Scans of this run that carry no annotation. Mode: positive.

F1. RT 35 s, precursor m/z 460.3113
medium: 55.0719,80.9472,90.9934,96.9210,123.8302,164.9293,166.9158,169.9853,176.0009,226.8715,244.8690,284.8304,290.1696,302.8340,304.8253,306.8197,315.7486,343.6935 | strong: 246.8654,282.8319 | very strong: 164.9189,222.8775,224.8739

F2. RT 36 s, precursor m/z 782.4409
weak: 138.9052,434.6820 | medium: 80.9470,82.9441,200.8576,312.7821,316.7746,370.7368,430.6947,432.6898 | strong: 196.8642,198.8609,254.8220,258.8160,314.7780,372.7351,374.7320 | very strong: 256.8193

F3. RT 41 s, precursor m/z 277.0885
weak: 142.9468,156.9531,164.9193,185.0413,217.1217,235.1688,259.1112,259.1338,260.1279 | very strong: 277.0885

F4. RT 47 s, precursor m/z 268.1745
strong: 73.0474,78.0319,100.0942,164.1423 | very strong: 117.0538,208.0962,236.0904,250.1427

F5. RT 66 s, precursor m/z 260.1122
weak: 122.0586,129.1010,130.0849,136.0746,147.1116,150.0540,154.0853,180.0634,186.0747,196.0952,200.0905,210.0746,212.0900,228.0852,232.0959,245.0875 | medium: 152.0696,160.0956,182.0802,224.0902,242.1001 | strong: 214.1060 | very strong: 260.1089

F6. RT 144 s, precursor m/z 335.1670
medium: 201.0884,203.0348,243.1097,245.1267,246.1096,261.1223,271.0998,273.1223,274.1057,275.1041,275.1355,289.1473,290.1000,291.1310,291.1674,293.1115,299.0990,303.0948,307.1274,318.1012,318.1305 | strong: 289.1143,303.1306 | very strong: 317.1098,317.1459

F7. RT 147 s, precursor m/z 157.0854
weak: 79.0534,83.0482,85.0276,142.0770 | medium: 83.0120,93.0690,99.0432,101.0224,111.0796,121.0639,129.0690 | strong: 97.0639 | very strong: 139.0744,157.0865

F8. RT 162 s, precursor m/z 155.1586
medium: 91.0534 | strong: 92.0596 | very strong: 121.0971,155.1579

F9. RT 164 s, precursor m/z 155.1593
medium: 91.0535 | strong: 92.0597 | very strong: 121.0972,155.1581

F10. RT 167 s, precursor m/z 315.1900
weak: 86.0960,142.0861,159.0762,197.0950,205.0846,222.1105,227.1045,241.1220,251.1074,255.1024,255.1364,269.0869,269.1523,271.1054,279.1038,283.1658,287.1006,287.1345,287.1967,297.0490,297.0848,297.1497 | medium: 254.1368,269.1180,269.1913,297.1201,297.1833 | very strong: 315.1918

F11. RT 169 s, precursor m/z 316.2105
weak: 115.0381,128.1062,184.1684 | strong: 123.1160 | very strong: 102.0905,316.2141

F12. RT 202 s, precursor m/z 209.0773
weak: 121.0639,135.0795,149.0589,149.0951,163.0744,163.1111,167.0695,181.0849,181.1001,191.0679,191.1026 | very strong: 209.0776

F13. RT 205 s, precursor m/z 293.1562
weak: 105.0327,262.1060,275.1456 | medium: 172.1231 | very strong: 171.1197,293.1555

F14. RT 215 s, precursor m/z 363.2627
weak: 318.1313,331.1281,332.1101,345.1405,346.1255,346.1620 | very strong: 363.2610

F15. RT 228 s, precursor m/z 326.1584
weak: 165.0898,234.1116,276.0841,280.1173,308.1837 | medium: 74.0230,95.0846,155.1055,161.0951,175.1105,193.1210,202.1211,203.1053,220.1318,221.1155,230.1160,234.1469,248.1264,262.1417,266.0995,266.1369,276.1212,294.0952,294.1316,308.1108,308.1470 | strong: 280.1525 | very strong: 326.1552

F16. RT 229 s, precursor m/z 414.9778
strong: 58.9351,74.0860,129.1298,140.9689,203.0402,222.1123,308.1226,341.0748,355.1209,355.1585,383.1228 | very strong: 383.1711,397.1347,397.1731

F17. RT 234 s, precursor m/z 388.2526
weak: 87.0434 | very strong: 388.2525

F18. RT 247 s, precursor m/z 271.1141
weak: 119.0848,137.0950,147.0793,165.0904,179.1056,183.1150,193.0853,197.0790,197.0944,197.1303,199.1100,201.0894,211.0733,211.1106,212.1348,215.1041,225.0895,225.1266,227.1046,227.1406,229.0833,229.1201,243.0997,243.1119,243.1356,253.0892,253.1187 | very strong: 271.1132

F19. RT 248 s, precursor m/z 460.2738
weak: 159.9732 | very strong: 460.2738

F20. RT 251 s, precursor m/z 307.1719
medium: 186.1387 | very strong: 185.1354,307.1715

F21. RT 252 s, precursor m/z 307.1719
medium: 186.1386 | very strong: 185.1353,307.1713

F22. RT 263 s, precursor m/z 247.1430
weak: 147.0544,174.1266,176.1057,200.0929,201.0897,201.1254,204.1366,215.0804 | medium: 174.0902,187.1105,212.1056,218.1033,229.1365 | strong: 230.1161 | very strong: 202.1214,247.1444

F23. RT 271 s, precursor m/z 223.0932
weak: 67.0089,124.1053,149.0942,152.0231,163.0738,165.0691,167.0832,169.0629,177.1258,179.0473,179.0833,181.0994,187.0539,189.0682,198.0446,199.0512,208.0849,208.1225,213.0666,221.0581 | medium: 193.0637,195.0796,195.1155,203.0480,205.1197,211.0532 | strong: 217.0636 | very strong: 223.0922

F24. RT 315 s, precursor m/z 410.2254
weak: 154.0853,310.1729,372.2514,373.2551 | very strong: 410.2258

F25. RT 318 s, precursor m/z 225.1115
medium: 165.0908,169.0998,177.0686,183.1168,197.0604,197.1316,200.0623,201.0677,210.1033,213.0692 | strong: 197.0951 | very strong: 205.0639,219.0795,225.1091

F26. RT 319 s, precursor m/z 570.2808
weak: 454.2918 | medium: 570.2817 | strong: 110.0956 | very strong: 472.3026

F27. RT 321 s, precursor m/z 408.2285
weak: 128.9858,372.2482 | very strong: 408.2271

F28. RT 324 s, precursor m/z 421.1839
medium: 255.1362,269.1176,283.1311,297.1459,301.1409,311.1265,315.1221,315.1532,325.1409,329.1368,329.1729,339.1591,343.1153,343.1519,347.1485,357.1309,357.1663,359.1436,361.1259,361.1688,375.1805,377.1534,385.1638,389.1186,389.1638,403.1283,403.1758 | very strong: 421.1870

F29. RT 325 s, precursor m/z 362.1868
weak: 110.0590,118.0489,192.0674,210.0778,280.1887,316.1555,330.1328,344.1502,344.1863 | medium: 298.1993 | very strong: 362.1868

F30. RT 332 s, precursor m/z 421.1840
weak: 151.0748,173.0956,241.1216,283.1316,283.1686,297.1480,301.1400,315.1231,325.1415,329.1382,329.1737,347.1482,357.1709,359.1445,361.1253,361.1638,375.1429,377.1927,385.1615,389.1145,389.1610,403.1273 | medium: 315.1586,343.1537,375.1801,377.1538,403.1732 | very strong: 421.1859

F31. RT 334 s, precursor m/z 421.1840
weak: 229.1218,311.1273,311.1628,315.1239,329.1748,339.1592,347.1498,359.1461,371.1463,377.1941,385.1634,403.1358 | medium: 297.1472,301.1428,315.1583,325.1433,329.1386,343.1178,343.1544,357.1698,361.1241,361.1664,375.1843,377.1548,389.1182,389.1586,403.1759 | very strong: 421.1859

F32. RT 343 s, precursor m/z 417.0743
weak: 71.0604,73.9684,105.9280,164.0302,194.2296,201.0875,204.1174,370.2656,375.6862,385.1336 | medium: 166.0461,199.0442,305.0726,308.0972,308.1759,309.1791,357.1667,367.2198,373.1623,385.0478,399.1780,407.9974 | strong: 167.0541,222.0730,323.0824,337.0989 | very strong: 345.1861,417.0755

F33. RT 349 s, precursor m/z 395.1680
weak: 187.1108,215.1048,229.1212,231.0993,243.0997,243.1355,257.1124,261.1085,275.1242,285.1081,285.1455,299.1270,299.1582,303.1171,303.1591,313.1402,331.1525,345.0501,345.1293,351.1355,359.1447 | medium: 271.1303,317.1351,335.1462,349.1624,363.1380,377.1549 | very strong: 395.1638

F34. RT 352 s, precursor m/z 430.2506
weak: 252.1574,290.1310,393.2800 | medium: 392.2769 | very strong: 430.2509

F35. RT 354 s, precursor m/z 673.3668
weak: 60.9905,64.0493,84.8967,86.9720,125.9874,128.0714,135.0800,141.0907,149.0950,156.1014,177.0540,177.1145,179.1050,196.0205,203.1046,234.1114,235.8732,251.0246,376.3544,453.9524,454.0010 | medium: 206.1163 | strong: 176.1057,585.3483 | very strong: 673.3652

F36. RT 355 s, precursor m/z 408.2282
weak: 407.0846 | medium: 407.9997,408.0745 | very strong: 408.2271

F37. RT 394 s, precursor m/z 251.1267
weak: 81.0691,95.0482,109.0641,111.0433,131.0844,137.0588,163.0742,163.1105,175.0744,205.1214,223.1306,233.1151,233.1516 | medium: 125.0589,129.0537,135.0431,135.0795,149.0951,173.0950,201.0897 | strong: 177.0898,191.1054,209.1157 | very strong: 219.1002,251.1229

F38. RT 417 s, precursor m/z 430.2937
medium: 93.0691,95.0483,95.0844,107.0847,109.0639,109.1003,119.0846,121.0640,121.1001,123.0793,124.0744,126.0905,135.0796,142.0854,145.1001,147.1164,149.0946,159.1154,163.1101,173.1311,192.1008,269.1882,336.2509,394.2720,412.2813 | very strong: 96.0800,112.0749,430.2951

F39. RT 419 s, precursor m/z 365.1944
weak: 201.1269,213.1259,217.1218,231.1008,231.1367,245.1138,245.1524,255.1367,263.1255,269.1163,273.1096,273.1467,287.1241,287.1614,291.1212,291.1591,301.1769,305.1752,315.1570,319.1913,333.1685,347.1477 | medium: 259.1302,305.1373,329.1731,333.1292,347.1844 | very strong: 365.1897

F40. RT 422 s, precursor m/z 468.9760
weak: 176.0776,186.0147,300.9699,324.0606,326.9493,342.0709 | medium: 169.0121,174.0664,175.0741 | very strong: 468.9746

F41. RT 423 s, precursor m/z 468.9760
weak: 176.0783,186.0149,300.9706,324.0615,326.9496,327.0489,342.0712 | medium: 169.0123,174.0667,175.0743 | very strong: 468.9753

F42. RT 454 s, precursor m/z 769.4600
weak: 673.4118,674.4135,711.4329,752.4507 | medium: 691.4279,692.4283,751.4447 | strong: 709.4371,710.4401 | very strong: 769.4581

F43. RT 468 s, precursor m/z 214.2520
weak: 211.0537 | very strong: 214.2514

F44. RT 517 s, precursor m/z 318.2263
medium: 77.9031,95.0847,100.1196,121.0398,123.0264,149.9518,201.1606,206.0015,209.8703,255.0921 | strong: 240.9707,244.1382,258.1518,272.1679,286.1448,300.1969 | very strong: 286.1824,300.1607

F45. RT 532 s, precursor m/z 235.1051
weak: 152.0413 | medium: 111.0528 | strong: 151.0380 | very strong: 235.1047

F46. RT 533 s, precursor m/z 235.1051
weak: 152.0413 | medium: 111.0528 | strong: 151.0380 | very strong: 235.1046

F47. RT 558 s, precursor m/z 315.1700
weak: 114.9606,153.1014,155.1114,171.0883,186.1640 | strong: 154.1077 | very strong: 170.0847,315.1694

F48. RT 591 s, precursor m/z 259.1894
strong: 157.1009,189.1114,217.1214,227.1069,231.1379,231.2027 | very strong: 125.0954,185.1307,199.1105,199.1469,213.1271,231.1731,241.1218,241.1570,241.1945,244.1232

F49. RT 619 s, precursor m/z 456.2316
medium: 58.9665,59.9013,63.0088,71.9853,86.0054,95.1216,107.0854,123.0786,128.0938,150.0984,152.0198,198.1305,199.0593,201.9750,217.1223,218.2657,227.0376,275.0855,275.2831,289.0836,396.2952,399.8459,438.3404 | strong: 257.0008 | very strong: 214.1249,327.0793

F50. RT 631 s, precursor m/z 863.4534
weak: 52.9613,63.9782,86.0187,163.1467,301.2443 | medium: 85.9468,184.0725,256.2590,298.7352,300.9115,399.1753,493.2961,496.0221 | very strong: 863.4437

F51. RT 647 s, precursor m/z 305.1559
weak: 304.0184,304.0818,305.1837,305.2451 | medium: 305.0346,305.0893 | very strong: 305.1552

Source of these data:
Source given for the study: environmental samples
Instrument: LTQ Orbitrap Elite
Material: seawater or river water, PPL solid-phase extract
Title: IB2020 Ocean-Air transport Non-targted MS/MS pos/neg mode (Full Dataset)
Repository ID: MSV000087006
